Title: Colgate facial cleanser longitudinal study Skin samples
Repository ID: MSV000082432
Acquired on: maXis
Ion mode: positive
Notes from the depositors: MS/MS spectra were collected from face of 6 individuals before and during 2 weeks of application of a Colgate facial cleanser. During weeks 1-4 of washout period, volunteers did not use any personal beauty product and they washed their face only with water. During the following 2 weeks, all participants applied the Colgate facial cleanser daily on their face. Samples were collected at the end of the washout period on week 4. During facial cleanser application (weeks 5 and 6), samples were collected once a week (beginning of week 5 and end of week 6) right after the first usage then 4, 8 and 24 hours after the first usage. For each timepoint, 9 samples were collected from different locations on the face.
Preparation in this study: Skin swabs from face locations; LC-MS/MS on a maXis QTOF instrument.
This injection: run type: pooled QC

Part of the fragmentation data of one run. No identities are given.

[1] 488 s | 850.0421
230.1459 19
299.9247 23
322.9331 17
461.9597 17
471.9580 19
489.3011 20
563.1785 17
675.5483 16
675.9790 39
808.0009 100

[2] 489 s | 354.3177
131.0897 23
201.1145 18
207.0965 12
221.1700 14
231.1494 13
236.1411 11
331.3043 100
333.2892 15
335.1835 17
354.3222 82

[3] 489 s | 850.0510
117.0917 16
227.9296 15
237.1732 11
300.9236 12
571.4987 11
675.9664 14
805.5209 12
807.9985 100
809.0013 13
850.0414 25

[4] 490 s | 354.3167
80.9481 9
101.0452 10
195.0970 8
199.1408 9
252.2810 8
253.1854 8
331.3026 100
349.3035 17
352.2233 12
354.3177 63

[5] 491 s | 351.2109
95.0859 5
211.1052 16
224.8021 16
311.1500 14
331.2970 23
349.1537 5
349.1989 26
349.3163 12
351.2156 100

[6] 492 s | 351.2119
179.0657 12
181.0873 13
185.0389 8
246.1845 13
251.1270 13
290.1250 11
349.1655 9
349.1929 14
349.2720 27
351.2135 100

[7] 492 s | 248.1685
124.0871 100
150.0733 13
165.1070 8
204.1212 12
206.1337 16
207.1024 11
248.1711 8

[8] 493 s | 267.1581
123.1147 74
128.1525 74
151.0456 71
171.1370 100
209.0895 93
210.0909 16

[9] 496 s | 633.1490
237.1062 22
284.0077 18
293.1385 24
300.0598 15
322.0012 16
391.2875 18
487.3321 17
618.5899 15
631.3260 15
633.1411 100

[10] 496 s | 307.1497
240.9664 100
251.1101 18

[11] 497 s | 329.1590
137.0535 60
207.1166 100
254.1037 40
256.0364 42
267.2707 57
272.7672 41
313.2968 64
327.0649 39
327.1381 72
327.2107 55

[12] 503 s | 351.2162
215.0454 12
265.2520 14
279.1201 14
349.2017 37
351.2149 100

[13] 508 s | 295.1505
167.9843 18
208.1382 20
240.0783 16
255.0938 24
276.1538 28
280.1414 19
293.1743 29
295.1482 100

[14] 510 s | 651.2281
87.0439 11
101.0731 10
176.1348 16
203.1705 12
277.1103 13
297.2823 10
337.1037 100
338.1102 25
394.4143 17
478.3368 11

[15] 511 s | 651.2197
87.0443 10
101.0577 18
117.0910 22
150.1155 9
163.0936 9
284.3043 12
311.2964 9
337.1023 100
365.1436 9
648.4365 16

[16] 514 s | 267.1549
109.1039 6
166.0887 18
169.0673 6
171.1054 3
199.1537 15
265.0995 11
267.1526 100

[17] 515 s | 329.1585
109.0986 100
138.0643 84
175.1481 87
181.0825 90
193.1577 87
203.1246 79
225.1057 76
256.1217 75
309.1511 85
327.1604 85

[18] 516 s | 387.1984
123.0836 13
134.9955 11
198.0852 12
237.1015 11
311.1398 9
312.1482 9
331.1449 15
385.1031 9
385.2656 30
387.2003 100

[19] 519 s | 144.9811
103.9552 4
121.9659 100
131.9572 12
144.9834 75

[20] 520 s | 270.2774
117.0531 13
139.0304 12
149.1309 13
181.1681 15
193.1950 23
213.1993 19
235.1781 27
251.1896 27
255.1527 13
270.2748 100

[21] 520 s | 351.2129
101.0541 100
153.0940 61
166.0540 82
181.0891 97
193.0746 65
193.1530 62
309.1293 59
335.2337 89
349.1528 68
349.1929 99

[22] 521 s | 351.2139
195.0928 14
233.1152 15
251.1222 16
307.1326 21
329.1027 14
333.2238 23
349.0859 19
349.1952 45
349.2904 19
351.2124 100

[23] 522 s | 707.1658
117.0923 13
175.1271 20
203.1294 13
365.1335 29
366.1439 12
371.0999 18
373.0985 26
688.6977 11
705.4598 11
707.1711 100

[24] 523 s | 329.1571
98.9786 23
137.0531 18
175.1113 20
181.0797 15
205.1207 10
271.2875 13
285.1257 24
311.1839 12
327.1690 13
329.1528 100

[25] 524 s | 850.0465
184.0759 14
277.1949 17
371.0979 15
451.9558 13
563.9831 28
675.9789 17
696.9657 14
807.9962 100
809.0057 28
850.0514 94

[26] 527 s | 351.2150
133.0840 20
181.0826 23
193.1969 22
219.0962 21
265.1704 23
266.1457 23
289.1584 19
333.1949 22
349.1955 75
351.2107 100

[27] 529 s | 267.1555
105.0673 10
150.1336 13
165.1609 9
169.1081 12
193.9993 18
237.2222 7
249.1824 14
267.1591 100

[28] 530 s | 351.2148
155.1022 15
210.1153 10
212.1440 19
253.1096 14
279.1501 9
315.1009 7
333.2009 9
349.1324 23
349.2345 11
351.2184 100

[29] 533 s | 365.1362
99.1163 11
123.0410 4
153.0497 5
185.1320 4
237.1068 5
247.1266 4
363.1819 5
363.2120 6
363.3283 5
365.1316 100

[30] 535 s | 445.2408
91.0525 28
132.1017 20
235.2090 24
327.2028 19
359.0431 18
391.2314 20
425.3974 20
429.0949 19
443.3378 59
445.2379 100

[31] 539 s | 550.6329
117.0911 6
127.1521 8
175.1365 8
181.1268 6
251.0850 6
275.0657 6
282.2736 8
298.3536 16
299.3482 8
550.6268 100

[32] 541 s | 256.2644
137.0928 48
149.1260 35
179.1451 100
226.1004 13
228.1334 39
233.9077 37
237.1509 28
239.1468 48

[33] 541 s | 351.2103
182.0836 27
251.1282 31
349.1674 55
349.2262 22
349.3109 36
351.2059 100

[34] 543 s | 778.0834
87.0485 38
115.0727 24
117.0906 27
255.1536 23
297.9218 21
523.4011 26
693.9919 100
736.0392 27
774.5480 24
778.0848 31

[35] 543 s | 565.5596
137.0620 31
282.2783 100
283.2879 39
292.2952 39
299.3011 43
308.3062 39
309.3183 46
310.3056 98
328.3450 50
563.3599 32

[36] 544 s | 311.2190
127.1114 36
151.1469 49
155.1089 39
157.0774 31
167.1411 34
169.1154 34
195.1055 36
270.2806 100
293.2113 71
311.2163 53

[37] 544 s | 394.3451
89.0610 81
181.0847 100
193.1483 74
251.1172 96
280.2475 68
281.1223 68
293.2016 75
324.2592 69
336.1893 72
339.1979 68

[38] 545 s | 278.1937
90.9732 92
91.0514 29
149.0213 85
179.1013 90
193.1036 68
204.1011 31
205.0948 100
219.0992 85

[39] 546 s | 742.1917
281.0487 22
299.0605 100
300.0625 29
355.0699 24
359.0277 31
429.0891 42
430.0912 26
503.1061 40
504.1065 34
505.1070 18

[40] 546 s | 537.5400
87.0455 14
194.0841 12
253.2597 14
254.2476 12
281.2921 21
282.2802 100
283.2865 28
283.3169 17
305.1426 12
537.5329 69

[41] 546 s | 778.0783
175.1367 33
225.0435 23
299.0647 30
355.0665 40
356.0681 30
371.1019 100
372.1049 28
445.1224 46
446.1161 31
693.9897 54

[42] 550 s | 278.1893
135.1147 17
179.0849 17
191.0878 46
203.0885 15
221.1128 11
235.1166 11
243.2013 13
261.1816 18
265.1078 18
278.1928 100

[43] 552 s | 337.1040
95.0836 9
123.0240 8
137.0943 12
203.0884 11
291.2460 7
296.3524 7
317.2128 9
335.2192 12
335.2750 11
337.1053 100

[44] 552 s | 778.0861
87.0405 33
161.1165 22
175.1318 24
245.9487 28
414.9335 26
592.3625 21
693.9838 100
736.0275 34
736.0594 50
778.0941 60

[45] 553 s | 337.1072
96.0880 38
97.1028 34
121.0646 38
135.1166 26
147.1208 27
266.0208 27
274.2219 40
319.3004 26
335.1371 33
335.1847 100

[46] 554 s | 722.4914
327.0734 29
384.1387 17
439.1960 37
495.2573 76
496.2632 19
551.3229 42
607.3812 47
608.3949 19
663.4506 100
664.4508 33

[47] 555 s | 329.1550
149.0950 71
167.0841 86
189.1115 63
190.1299 34
249.0903 57
274.1981 100
292.1963 57
293.2209 63
302.1215 42
327.2476 62

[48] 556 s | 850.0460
117.0903 27
175.1335 42
203.1309 13
245.9337 17
291.2164 20
431.9441 14
675.9813 35
808.0071 100
809.0128 25
850.0529 42

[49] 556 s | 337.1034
135.1156 13
151.1439 7
193.0865 10
265.2537 8
277.1706 9
279.1103 8
296.1449 8
303.2371 14
335.2130 9
337.1074 100

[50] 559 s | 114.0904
113.0691 10
113.1059 12
114.0522 8
114.0900 100

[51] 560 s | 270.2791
114.0676 100
139.1179 63
173.0973 69
185.1143 72
191.0612 49
195.1456 44
205.1146 18
228.2595 56
251.2048 46

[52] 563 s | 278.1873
91.0506 21
105.0711 20
137.1327 19
149.0180 27
161.0935 18
178.1311 12
192.0923 18
233.1323 17
261.1613 11
278.1883 100

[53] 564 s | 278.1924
165.0923 10
193.0091 11
199.1469 8
201.0527 13
201.1656 11
203.0835 9
217.1274 8
233.1340 19
236.1704 13
278.1892 100

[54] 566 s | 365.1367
99.1154 90
111.0769 77
137.0600 100
197.1823 65
217.1536 67
265.2532 51
336.3017 84
363.1778 77
363.2150 49
363.2478 81

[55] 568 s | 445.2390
82.9892 24
102.0571 31
127.0587 24
149.0295 28
177.1584 21
325.2029 13
359.0214 14
425.2623 30
443.3332 38
445.2376 100

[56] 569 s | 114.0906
96.0806 14
114.0921 100

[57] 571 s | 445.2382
113.1383 31
124.0848 21
152.0791 29
246.1827 25
255.1199 29
385.2458 17
390.2526 21
443.2409 12
443.3292 17
445.2390 100

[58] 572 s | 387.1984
109.0658 21
122.1047 17
138.0645 18
167.1043 19
173.1108 15
266.0200 14
281.0551 21
299.0624 18
325.1965 17
387.2000 100

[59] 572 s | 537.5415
99.0749 17
109.0984 13
155.1358 15
271.2751 16
281.3094 14
282.2766 100
283.2793 20
299.3069 50
318.7948 16
537.5364 76

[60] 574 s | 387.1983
101.0594 25
107.0847 20
225.1188 34
237.0618 27
257.2577 24
283.1558 18
367.3481 18
370.2347 23
385.1970 18
387.1964 100

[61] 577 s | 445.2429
92.0589 25
99.0469 23
127.1435 20
145.1209 21
151.0965 21
241.1399 21
306.2490 20
399.2419 28
443.3325 30
445.2406 100

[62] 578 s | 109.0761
108.8971 13
109.0754 100
109.1018 22
109.4086 4

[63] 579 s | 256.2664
97.0623 32
111.0760 5
137.0999 25
142.0916 20
211.1262 14
213.1296 8
237.1854 25
239.1738 23
256.2657 100

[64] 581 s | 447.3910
99.1134 22
111.0798 39
163.1232 28
183.0948 23
255.1291 26
269.0725 20
317.2050 20
387.1739 20
399.2399 20
445.2389 100

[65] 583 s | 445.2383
82.9842 25
109.0754 30
110.0664 30
132.1065 33
153.1218 22
353.2135 23
359.0270 26
411.1625 34
443.3233 20
445.2368 100

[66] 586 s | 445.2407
213.0919 22
213.1220 20
239.1511 22
252.1307 19
267.9988 39
337.1667 22
409.2391 22
443.2320 23
443.3364 39
445.2349 100

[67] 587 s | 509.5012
85.1005 16
193.0707 14
226.2173 19
227.2181 15
239.1200 23
253.2584 25
254.2482 100
255.2488 22
271.2799 30
282.2805 77

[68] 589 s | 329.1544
109.0633 16
175.1557 23
225.1810 21
252.9907 21
268.1344 36
270.2610 28
270.2847 21
293.2228 12
313.1800 13
329.1589 100

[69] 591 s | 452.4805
88.0735 21
97.0697 13
116.9580 17
249.0682 14
284.2971 12
297.1381 12
391.2215 28
411.0899 16
435.1644 13
452.4811 100

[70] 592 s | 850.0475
175.1311 11
233.1756 8
299.9211 8
471.9536 8
563.9778 12
655.9763 8
675.9752 17
808.0090 100
808.9961 16
850.0451 38

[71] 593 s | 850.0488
231.1822 14
245.9394 16
299.9247 28
348.9726 13
580.4086 15
676.0145 16
806.5373 12
807.9995 100
846.7227 12
850.0558 42

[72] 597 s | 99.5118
86.9398 36
88.0038 83
88.9954 21
90.9506 80
97.0120 100

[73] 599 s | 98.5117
77.9964 30
87.0031 100
90.9449 54
92.9461 19
96.0082 62
97.0050 55

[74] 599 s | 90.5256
79.0187 32
87.0042 100
89.0058 38

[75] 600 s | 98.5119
77.9972 16
86.0061 8
87.0037 100
88.9339 17
90.9467 20
96.0094 57
97.0086 13

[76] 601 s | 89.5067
77.9992 11
81.9368 9
87.0033 100
88.0050 5
